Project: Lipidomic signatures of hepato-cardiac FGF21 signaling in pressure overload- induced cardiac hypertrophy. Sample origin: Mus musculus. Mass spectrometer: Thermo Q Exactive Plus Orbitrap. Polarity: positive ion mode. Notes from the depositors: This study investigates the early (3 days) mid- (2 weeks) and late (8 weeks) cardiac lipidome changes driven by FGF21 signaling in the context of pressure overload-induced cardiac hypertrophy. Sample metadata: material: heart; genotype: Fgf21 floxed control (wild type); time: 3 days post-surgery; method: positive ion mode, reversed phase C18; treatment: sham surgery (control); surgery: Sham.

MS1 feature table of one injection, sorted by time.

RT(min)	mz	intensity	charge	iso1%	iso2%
8.38	209.0240	5.6e5	-	-	-
8.38	834.2894	4.8e5	-	-	-
8.40	833.6044	1.2e6	-	-	-
8.40	208.5222	4.5e5	-	-	-
8.40	833.9310	4.4e5	-	-	-
8.41	226.1194	3.2e5	-	-	-
8.44	835.3851	9.4e5	1	42	-
8.44	834.3227	8.3e5	-	-	-
8.44	835.2653	5.5e5	-	-	-
8.44	834.8817	5.2e5	-	-	-
8.44	195.1393	1.8e5	-	-	-
8.50	768.5527	1.7e6	1	39	-
8.50	769.5569	8.6e5	-	-	-
8.50	858.5864	5.2e5	-	-	-
8.50	872.5537	3.2e5	-	-	-
8.50	510.2973	2.3e5	-	-	-
8.50	195.6586	2.2e5	-	-	-
8.53	780.5912	5.2e5	-	-	-
8.53	574.9177	4.3e5	2	59	-
8.53	696.5776	3.5e5	-	-	-
8.53	789.7656	3.3e5	-	-	-
8.53	195.6842	2.3e5	-	-	-
8.57	195.5467	6.9e5	-	-	-
8.57	195.6602	3.2e5	-	-	-
8.57	195.5444	2.8e5	-	-	-
8.57	1459.0904	2.6e5	-	-	-
8.57	1465.1646	2.6e5	-	-	-
8.57	528.4096	1.6e5	-	-	-
8.57	735.2136	1.4e5	-	-	-
8.60	780.5528	2.1e6	1	41	-
8.60	605.5498	3.2e5	1	53	-
8.60	1478.1497	3.0e5	-	-	-
8.60	367.3073	1.7e5	-	-	-
8.60	283.1744	1.4e5	-	-	-
8.60	733.9121	1.4e5	-	-	-
8.60	183.7664	1.3e5	-	-	-
8.62	756.5508	1.8e6	1	44	-
8.62	169.1696	7.3e5	-	-	-
8.62	772.5235	3.6e5	1	42	-
8.62	337.2728	3.1e5	-	-	-
8.62	746.5693	2.3e5	-	-	-
8.62	873.5582	1.7e5	-	-	-
8.62	482.4044	1.6e5	-	-	-
8.62	526.4308	1.4e5	-	-	-
8.62	651.5034	1.1e5	-	-	-
8.65	856.5603	2.3e5	-	-	-
8.65	665.5138	2.1e5	-	-	-
8.65	389.3962	1.5e5	-	-	-
8.65	486.5027	1.3e5	-	-	-
8.65	710.5727	1.2e5	-	-	-
8.67	274.2733	1.9e5	-	-	-
8.67	362.3682	1.4e5	-	-	-
8.67	214.2273	1.4e5	-	-	-
8.67	745.5585	1.0e5	-	-	-
8.67	778.6039	1.0e5	-	-	-
8.68	733.6150	3.2e5	-	-	-
8.68	713.8310	2.2e5	1	51	-
8.68	714.5004	1.5e5	3	73	-
8.68	643.5661	1.2e5	-	-	-
8.68	486.3548	1.2e5	-	-	-
8.68	199.0722	9.5e4	-	-	-
8.68	222.1484	9.1e4	-	-	-
8.68	1071.2480	9.0e4	-	-	-
8.68	660.4891	8.1e4	-	-	-
8.69	840.5737	5.2e5	1	67	-
8.69	758.5548	3.1e5	1	56	-
8.69	153.1383	1.5e5	-	-	-
8.69	240.2429	1.4e5	-	-	-
8.69	158.1536	1.3e5	-	-	-
8.69	282.2784	1.1e5	-	-	-
8.69	674.4795	1.0e5	-	-	-
8.69	814.5353	9.4e4	-	-	-
8.69	199.2087	8.2e4	-	-	-
8.71	186.0578	3.3e5	-	-	-
8.71	368.4242	2.6e5	-	-	-
8.71	719.5792	2.2e5	-	-	-
8.71	199.0747	2.1e5	-	-	-
8.71	186.8510	1.4e5	-	-	-
8.71	175.1226	1.1e5	-	-	-
8.71	394.3520	1.0e5	-	-	-
8.71	812.5449	9.6e4	-	-	-
8.71	199.1910	8.8e4	-	-	-
8.71	172.1522	8.4e4	-	-	-
8.71	186.8490	8.2e4	-	-	-
8.71	542.5653	7.6e4	-	-	-
8.72	171.1852	9.2e5	1	15	-
8.72	730.5740	1.3e5	-	-	-
8.72	267.1585	9.0e4	-	-	-
8.72	844.6181	8.4e4	-	-	-
8.72	258.2785	8.2e4	-	-	-
8.72	297.2417	7.7e4	-	-	-
8.74	1434.0874	3.6e5	1	78	39
8.74	419.3148	1.8e5	-	-	-
8.74	1491.1803	1.8e5	-	-	-
8.74	514.5340	1.7e5	-	-	-
8.74	178.1587	1.4e5	-	-	-
8.74	536.1262	1.2e5	-	-	-
8.74	186.9730	8.1e4	-	-	-
8.75	224.1276	1.1e6	-	-	-
8.75	334.3370	2.4e5	-	-	-
